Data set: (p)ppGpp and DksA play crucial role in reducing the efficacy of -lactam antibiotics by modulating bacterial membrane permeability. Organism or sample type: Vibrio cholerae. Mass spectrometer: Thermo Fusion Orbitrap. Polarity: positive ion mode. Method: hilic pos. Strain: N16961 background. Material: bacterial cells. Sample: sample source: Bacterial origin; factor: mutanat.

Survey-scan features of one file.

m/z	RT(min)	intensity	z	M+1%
322.2952	3.90	2.8e4	-	-
191.0096	3.90	1.4e4	-	-
411.8104	3.90	1.3e4	-	-
248.0181	3.90	1.1e4	-	-
184.0466	3.90	8.6e3	-	-
210.0622	3.90	8.1e3	-	-
256.2635	3.90	8.0e3	-	-
502.2437	3.90	7.9e3	-	-
345.7385	3.90	7.7e3	-	-
547.6962	3.90	7.6e3	-	-
156.0516	3.90	7.4e3	-	-
354.2258	3.90	6.9e3	-	-
293.1529	3.90	6.8e3	-	-
257.9427	3.90	6.1e3	-	-
561.6730	3.90	5.9e3	-	-
167.0676	3.90	5.2e3	-	-
309.2466	3.90	4.8e3	-	-
197.1146	3.90	4.7e3	-	-
306.0599	3.93	4.3e4	-	-
138.0662	3.93	4.1e4	-	-
485.2576	3.93	1.4e4	-	-
446.2609	3.93	1.2e4	-	-
301.1411	3.93	1.0e4	-	-
219.0027	3.93	5.9e3	-	-
571.5307	3.93	5.5e3	-	-
234.0973	3.93	5.4e3	-	-
635.6054	3.93	5.1e3	-	-
913.3399	3.93	4.6e3	-	-
273.1672	3.93	4.6e3	-	-
379.9926	3.93	4.5e3	-	-
82.0527	3.96	1.3e4	-	-
158.0964	3.96	5.3e3	-	-
205.0860	3.96	5.0e3	-	-
451.1731	3.96	4.6e3	-	-
395.1423	3.99	4.3e4	-	-
186.8283	3.99	1.8e4	-	-
534.2911	3.99	1.1e4	-	-
880.5022	3.99	7.6e3	-	-
883.4603	3.99	6.6e3	-	-
908.3842	3.99	6.3e3	-	-
306.2639	3.99	6.2e3	-	-
290.0859	3.99	5.6e3	-	-
482.4053	3.99	4.5e3	-	-
910.3809	3.99	4.5e3	-	-
300.1377	4.02	6.0e4	-	-
815.7168	4.02	1.7e4	-	-
838.6434	4.02	1.4e4	-	-
843.5990	4.02	1.4e4	-	-
474.2683	4.02	1.3e4	-	-
374.2287	4.02	1.3e4	-	-
859.5728	4.02	1.2e4	-	-
822.6693	4.02	1.1e4	-	-
136.0216	4.02	1.1e4	-	-
564.3380	4.02	1.1e4	-	-
836.6461	4.02	1.0e4	-	-
841.6015	4.02	9.9e3	-	-
861.5699	4.02	9.7e3	-	-
882.4996	4.02	9.7e3	-	-
842.6377	4.02	9.6e3	-	-
901.4313	4.02	9.4e3	-	-
863.5671	4.02	8.5e3	-	-
850.5514	4.02	8.4e3	-	-
862.5311	4.02	8.0e3	-	-
847.5933	4.02	7.6e3	-	-
346.9809	4.02	7.1e3	-	-
556.2754	4.02	6.7e3	-	-
269.1075	4.02	6.4e3	-	-
892.4100	4.02	5.7e3	-	-
878.5050	4.02	5.4e3	-	-
825.6277	4.02	4.6e3	-	-
450.6108	4.02	4.5e3	-	-
320.7167	4.05	2.7e4	-	-
246.7840	4.05	1.9e4	-	-
180.1496	4.05	1.2e4	-	-
864.5282	4.05	1.0e4	-	-
845.5960	4.05	9.2e3	-	-
866.5253	4.05	8.9e3	-	-
309.2273	4.05	8.8e3	-	-
437.6424	4.05	8.3e3	-	-
903.4289	4.05	7.0e3	-	-
195.1227	4.05	6.7e3	-	-
360.2130	4.05	6.7e3	-	-
889.4520	4.05	6.5e3	-	-
306.2428	4.05	6.1e3	-	-
899.4343	4.05	5.8e3	-	-
362.9740	4.05	5.6e3	-	-
299.0542	4.05	5.2e3	-	-
826.6636	4.05	5.2e3	-	-
129.1023	4.05	4.5e3	-	-
121.0860	4.08	3.9e4	-	-
680.4802	4.08	3.0e4	1	56
353.2224	4.08	2.5e4	-	-
536.1656	4.08	1.6e4	-	-
429.9139	4.08	1.2e4	-	-
289.7772	4.08	1.1e4	-	-
254.9669	4.08	1.0e4	-	-
248.7814	4.08	8.3e3	-	-
398.6440	4.08	8.3e3	-	-
868.5228	4.08	6.8e3	-	-
199.2056	4.08	5.7e3	-	-
890.4128	4.08	5.5e3	-	-
869.4838	4.08	5.4e3	-	-
927.3162	4.08	5.4e3	-	-
565.7997	4.08	5.3e3	-	-
865.5646	4.08	4.6e3	-	-
215.8446	4.08	4.4e3	-	-
336.6907	4.11	3.9e4	-	-
338.6880	4.11	2.5e4	-	-
121.0397	4.11	2.0e4	-	-
490.2648	4.11	1.5e4	-	-
663.4539	4.11	1.4e4	-	-
340.0074	4.11	1.2e4	-	-
413.9400	4.11	9.4e3	-	-
857.5755	4.11	8.7e3	-	-
885.4576	4.11	8.3e3	-	-
170.8543	4.11	8.0e3	-	-
380.6726	4.11	7.5e3	-	-
489.8698	4.11	7.4e3	-	-
421.6683	4.11	7.3e3	-	-
439.6399	4.11	6.8e3	-	-
884.4966	4.11	6.6e3	-	-
328.8995	4.11	6.2e3	-	-
389.0950	4.11	6.1e3	-	-
511.5750	4.11	5.8e3	-	-
90.0551	4.11	5.3e3	-	-
273.8032	4.11	5.0e3	-	-
118.1227	4.11	4.9e3	-	-
848.5542	4.11	4.9e3	-	-
260.7609	4.14	3.2e4	-	-
123.0792	4.14	2.7e4	-	-
367.2381	4.14	2.5e4	-	-
394.6493	4.14	2.1e4	-	-
139.9148	4.14	1.8e4	-	-
244.7869	4.14	1.7e4	-	-
355.9813	4.14	1.5e4	-	-
157.1223	4.14	1.5e4	-	-
322.7140	4.14	1.5e4	-	-
116.8910	4.14	1.1e4	-	-
363.7098	4.14	1.1e4	-	-
361.7124	4.14	9.6e3	-	-
225.1962	4.14	8.8e3	-	-
347.7359	4.14	7.6e3	-	-
906.3869	4.14	7.4e3	-	-
887.4545	4.14	7.0e3	-	-
259.1037	4.14	6.4e3	-	-
271.8059	4.14	6.3e3	-	-
259.1653	4.14	6.2e3	-	-
376.6782	4.14	5.7e3	-	-
267.1720	4.14	4.5e3	-	-
206.0668	4.16	1.2e4	-	-
257.0744	4.16	1.2e4	-	-
430.2437	4.16	9.1e3	-	-
284.2948	4.16	8.3e3	-	-
245.0900	4.16	7.3e3	-	-
813.7198	4.16	6.4e3	-	-
323.2987	4.16	5.8e3	-	-
139.1482	4.16	5.6e3	-	-
922.3606	4.16	5.3e3	-	-
349.7333	4.16	5.2e3	-	-
579.7767	4.16	4.9e3	-	-
266.7531	4.16	4.7e3	-	-
262.1802	4.16	4.5e3	-	-
487.1784	4.19	6.5e4	1	20
332.3313	4.19	5.9e4	-	-
756.9230	4.19	5.8e4	-	-
752.9284	4.19	5.3e4	-	-
775.8552	4.19	4.9e4	-	-
242.0772	4.19	4.5e4	1	9
414.2153	4.19	4.5e4	-	-
758.9201	4.19	3.7e4	-	-
267.0724	4.19	3.7e4	-	-
460.2694	4.19	3.6e4	-	-
777.8523	4.19	3.6e4	-	-
796.7847	4.19	3.6e4	-	-
773.8579	4.19	2.9e4	-	-
779.8494	4.19	2.7e4	-	-
798.7813	4.19	2.7e4	-	-
794.7875	4.19	2.5e4	-	-
817.7140	4.19	2.0e4	-	-
242.2842	4.19	2.0e4	-	-
512.1739	4.19	1.9e4	-	-
819.7112	4.19	1.8e4	-	-
771.8612	4.19	1.7e4	-	-
800.7785	4.19	1.7e4	-	-
454.2929	4.19	1.6e4	-	-
821.7081	4.19	1.5e4	-	-
230.2479	4.19	1.4e4	-	-
759.8812	4.19	1.4e4	-	-
782.8075	4.19	1.3e4	-	-
840.6405	4.19	1.3e4	-	-
780.8105	4.19	1.3e4	-	-
778.8134	4.19	1.3e4	-	-
801.7400	4.19	1.2e4	-	-
803.7371	4.19	1.2e4	-	-
260.0878	4.19	1.1e4	-	-
302.1459	4.19	1.1e4	-	-
824.6667	4.19	1.1e4	-	-
792.7905	4.19	1.1e4	-	-
103.0503	4.19	1.1e4	-	-
684.2030	4.19	1.1e4	1	55
480.3087	4.19	9.8e3	-	-
799.7431	4.19	9.5e3	-	-
820.6723	4.19	9.3e3	-	-
235.0925	4.19	9.1e3	-	-
802.7761	4.19	8.4e3	-	-
413.2172	4.19	7.8e3	-	-
355.1361	4.19	7.7e3	-	-
359.2290	4.19	7.4e3	-	-
823.7056	4.19	7.4e3	-	-
156.9840	4.19	7.1e3	-	-
522.5975	4.19	7.1e3	-	-
485.1629	4.19	6.8e3	-	-
304.7428	4.19	6.4e3	-	-
784.8045	4.19	6.4e3	-	-
203.0855	4.19	6.1e3	-	-
805.7344	4.19	6.0e3	-	-
797.7455	4.19	5.5e3	-	-
170.0964	4.19	5.4e3	-	-
271.0327	4.19	5.1e3	-	-
844.6347	4.19	4.6e3	-	-
484.2542	4.22	4.2e4	-	-
274.2740	4.22	2.6e4	-	-
202.1438	4.22	1.6e4	-	-
487.2876	4.22	1.0e4	-	-
340.6855	4.22	9.6e3	-	-
345.2134	4.22	9.2e3	-	-
101.0598	4.22	8.8e3	-	-
435.6451	4.22	6.5e3	-	-
563.8026	4.22	6.4e3	-	-
359.9835	4.22	6.2e3	-	-
306.7400	4.22	5.3e3	-	-
415.9372	4.22	4.9e3	-	-
818.6749	4.22	4.8e3	-	-
338.3418	4.22	4.7e3	-	-
248.9562	4.25	1.5e4	-	-
280.0330	4.25	1.1e4	-	-
431.9112	4.25	1.0e4	-	-
286.9122	4.25	8.4e3	-	-
505.8438	4.25	7.5e3	-	-
357.9787	4.25	7.2e3	-	-
360.8448	4.25	6.4e3	-	-
199.0012	4.25	6.1e3	-	-
487.8726	4.25	6.0e3	-	-
419.6711	4.25	5.8e3	-	-
287.2217	4.25	5.0e3	-	-
394.3469	4.25	4.9e3	-	-
511.1941	4.25	4.6e3	-	-
266.0748	4.28	2.5e4	-	-
610.1844	4.28	1.0e4	1	58
354.2851	4.28	9.5e3	-	-
109.0761	4.28	6.6e3	-	-
324.7114	4.28	6.2e3	-	-
232.9822	4.28	5.9e3	-	-
637.7351	4.28	5.4e3	-	-
309.2466	4.28	5.1e3	-	-
474.5740	4.28	4.7e3	-	-
226.1590	4.28	4.7e3	-	-
264.7554	4.31	1.6e4	-	-
452.3219	4.31	7.0e3	-	-
427.3784	4.31	6.6e3	-	-
276.2535	4.31	6.0e3	-	-
137.1325	4.31	5.9e3	-	-
578.3176	4.31	4.6e3	-	-
200.1838	4.31	4.4e3	-	-
268.1041	4.34	5.1e4	-	-
114.8939	4.34	3.1e4	-	-
357.1235	4.34	1.2e4	-	-
818.3593	4.34	1.1e4	-	-
213.8472	4.34	1.1e4	-	-
436.2543	4.34	7.6e3	-	-
764.3490	4.34	6.7e3	-	-
372.2494	4.34	4.7e3	-	-
263.1391	4.37	9.1e3	-	-
292.9938	4.37	8.0e3	-	-
188.0683	4.37	7.6e3	-	-
768.3068	4.37	5.7e3	-	-
423.6657	4.37	5.5e3	-	-
273.8031	4.37	4.6e3	-	-
402.2124	4.40	2.6e4	1	20
410.6233	4.40	2.3e4	-	-
241.9980	4.40	2.1e4	-	-
412.6207	4.40	1.8e4	-	-
472.5766	4.40	1.3e4	-	-
287.7799	4.40	1.3e4	-	-
392.6521	4.40	1.2e4	-	-
452.6079	4.40	1.2e4	-	-
546.5092	4.40	1.2e4	-	-
560.4858	4.40	1.1e4	-	-
454.6052	4.40	1.1e4	-	-
298.0969	4.40	1.1e4	-	-
203.0811	4.40	1.0e4	-	-
616.4474	4.40	8.8e3	-	-
604.4676	4.40	8.2e3	-	-
526.5407	4.40	7.6e3	-	-
600.4730	4.40	7.5e3	-	-
676.4035	4.40	6.9e3	-	-
342.0867	4.40	6.5e3	-	-
540.5174	4.40	6.3e3	-	-
634.4184	4.40	6.2e3	-	-
602.4706	4.40	6.1e3	-	-
230.2479	4.40	5.1e3	-	-
172.8514	4.40	5.0e3	-	-
632.4210	4.40	4.6e3	-	-
262.7580	4.43	3.4e4	-	-
334.6935	4.43	2.6e4	-	-
468.5820	4.43	2.2e4	-	-
396.6466	4.43	1.9e4	-	-
318.7195	4.43	1.8e4	-	-
96.9219	4.43	1.7e4	-	-
486.5533	4.43	1.5e4	-	-
544.5117	4.43	1.5e4	-	-
484.5559	4.43	1.5e4	-	-
188.8252	4.43	1.3e4	-	-
315.9306	4.43	1.1e4	-	-
542.5146	4.43	1.1e4	-	-
620.4418	4.43	1.1e4	-	-
488.5506	4.43	1.1e4	-	-
558.4885	4.43	1.1e4	-	-
378.6754	4.43	1.0e4	-	-
408.6261	4.43	1.0e4	-	-
466.5847	4.43	9.3e3	-	-
562.4832	4.43	9.0e3	-	-
414.6181	4.43	8.7e3	-	-
530.5352	4.43	7.4e3	-	-
495.6009	4.43	7.1e3	-	-
694.3742	4.43	7.0e3	-	-
168.0905	4.43	6.7e3	-	-
622.4390	4.43	6.3e3	-	-
696.3719	4.43	6.2e3	-	-
365.7073	4.43	5.8e3	-	-
490.5481	4.43	5.7e3	-	-
976.1283	4.43	5.4e3	-	-
708.3509	4.43	5.2e3	-	-
678.4005	4.43	5.2e3	-	-
372.3190	4.43	5.1e3	-	-
532.4396	4.43	4.9e3	-	-
196.9523	4.43	4.5e3	-	-
468.0086	4.43	4.4e3	-	-
470.5792	4.46	2.3e4	-	-
297.0582	4.46	1.8e4	-	-
234.0972	4.46	1.3e4	-	-
528.5378	4.46	1.0e4	-	-
299.9567	4.46	1.0e4	-	-
618.4445	4.46	9.1e3	-	-
334.3033	4.46	8.7e3	-	-
373.8893	4.46	8.1e3	-	-
636.4160	4.46	7.8e3	-	-
692.3772	4.46	7.2e3	-	-
409.2716	4.46	6.9e3	-	-
375.8866	4.46	6.6e3	-	-
548.5064	4.46	6.1e3	-	-
450.6108	4.46	6.0e3	-	-
224.0778	4.46	5.9e3	-	-
690.3797	4.46	5.5e3	-	-
172.1526	4.46	4.8e3	-	-
396.0742	4.46	4.5e3	-	-
306.2721	4.46	4.4e3	-	-
246.1271	4.49	2.6e4	-	-
219.1340	4.49	2.0e4	-	-
721.5070	4.49	1.4e4	1	57
186.0761	4.49	7.2e3	-	-
389.8632	4.49	6.6e3	-	-
564.4807	4.49	6.4e3	-	-
557.7808	4.49	5.5e3	-	-
167.0830	4.49	4.5e3	-	-
136.1121	4.52	2.2e4	-	-
407.9184	4.52	1.4e4	-	-
337.8528	4.52	1.0e4	-	-
279.8942	4.52	9.3e3	-	-
192.0397	4.52	8.9e3	-	-
215.1254	4.52	8.5e3	-	-
364.0654	4.52	8.1e3	-	-
98.9189	4.52	6.8e3	-	-
497.5983	4.52	5.8e3	-	-
289.2374	4.52	5.0e3	-	-
320.0090	4.52	4.9e3	-	-
394.0761	4.55	4.8e4	1	16
180.1019	4.55	2.3e4	-	-
244.0792	4.55	2.1e4	-	-
208.0137	4.55	1.9e4	-	-
103.0544	4.55	1.4e4	-	-
294.2906	4.55	1.1e4	-	-
226.0241	4.55	1.0e4	-	-
558.3137	4.55	7.9e3	-	-
335.9831	4.55	7.9e3	-	-
281.0090	4.55	6.9e3	-	-
378.1022	4.55	5.2e3	-	-
354.9415	4.55	5.1e3	-	-
226.1802	4.55	5.1e3	-	-
356.1201	4.58	6.2e4	-	-
306.8341	4.58	3.7e4	-	-
204.0867	4.58	2.0e4	-	-
247.0939	4.58	1.6e4	-	-
364.7927	4.58	1.5e4	-	-
366.7901	4.58	1.5e4	-	-
222.0972	4.58	1.3e4	-	-
360.2130	4.58	1.3e4	-	-
83.0605	4.58	1.2e4	-	-
292.8576	4.58	1.2e4	-	-
227.0863	4.58	1.1e4	-	-
